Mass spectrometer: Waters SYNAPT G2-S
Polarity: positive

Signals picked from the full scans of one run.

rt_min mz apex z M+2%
7.25 342.263 2.0e4 - -
7.25 485.266 2.8e3 - -
7.25 523.284 2.2e3 - -
7.30 513.265 1.6e4 - -
7.30 557.323 4.2e3 - -
7.30 455.261 1.7e3 - -
7.30 100.957 1.7e3 - -
7.30 297.242 1.5e3 - -
7.38 479.272 2.2e3 1 -
7.38 255.210 1.9e3 - -
7.38 279.092 1.6e3 - -
7.52 405.223 2.6e3 - -
7.52 537.300 1.8e3 - -
7.58 449.250 6.2e3 1 -
7.58 463.230 4.0e3 - -
7.58 493.274 3.3e3 - -
7.58 515.280 1.8e3 - -
7.66 209.117 5.0e3 - -
7.77 139.988 3.4e3 - -
7.91 258.278 6.4e3 - -
7.98 115.964 1.5e3 - -
8.18 359.240 6.8e3 1 -
8.22 332.330 1.3e3 - -
8.30 141.983 1.6e3 - -
8.63 365.135 1.1e4 1 -
8.69 313.234 3.2e3 - -
8.69 595.344 2.0e3 - -
8.82 301.140 2.4e3 - -
9.02 283.223 2.2e3 - -
9.02 228.230 1.1e3 - -
9.09 350.265 1.4e3 - -
9.23 297.238 1.8e3 - -
9.29 144.102 1.5e3 1 -
9.36 341.267 3.0e3 1 -
9.36 385.292 1.5e3 - -
9.36 297.241 1.3e3 - -
9.48 170.096 1.6e3 - -
9.54 311.255 5.8e3 1 -
9.54 355.280 3.4e3 1 -
9.73 124.087 2.1e3 - -
9.85 217.104 1.4e3 1 -
9.91 550.625 4.1e3 - -
10.09 173.078 1.3e3 - -
10.65 429.237 1.2e3 - -
11.06 359.239 1.3e3 - -
11.12 229.141 1.8e4 - -
11.25 311.080 1.5e4 1 -
11.25 156.077 1.1e3 - -
11.37 225.148 6.9e3 - -
11.70 226.152 1.2e3 - -
12.01 359.239 1.2e3 - -
12.06 124.087 2.1e3 - -
12.29 610.180 2.1e3 1 37
12.29 209.153 1.3e3 1 -
12.29 170.096 1.2e3 - -
13.24 217.104 1.4e3 - -
13.24 258.898 1.2e3 - -
13.30 230.144 2.4e3 1 -
13.30 103.956 1.7e3 - -
13.30 144.982 1.1e3 - -
13.37 125.986 9.4e3 - -
13.37 129.015 1.3e3 - -
13.43 130.958 1.4e3 - -
13.43 109.969 1.2e3 - -
13.51 131.930 3.0e3 - -
13.70 141.958 3.7e3 - -
13.70 111.968 1.1e3 - -
13.76 113.964 1.8e4 - -
13.76 137.987 1.2e4 1 -
13.76 131.950 2.0e3 - -
13.84 142.966 3.3e3 1 -
13.84 172.977 2.0e3 - -
13.90 276.883 1.7e3 - -
13.97 112.956 2.4e3 - -
13.97 130.978 1.5e3 - -
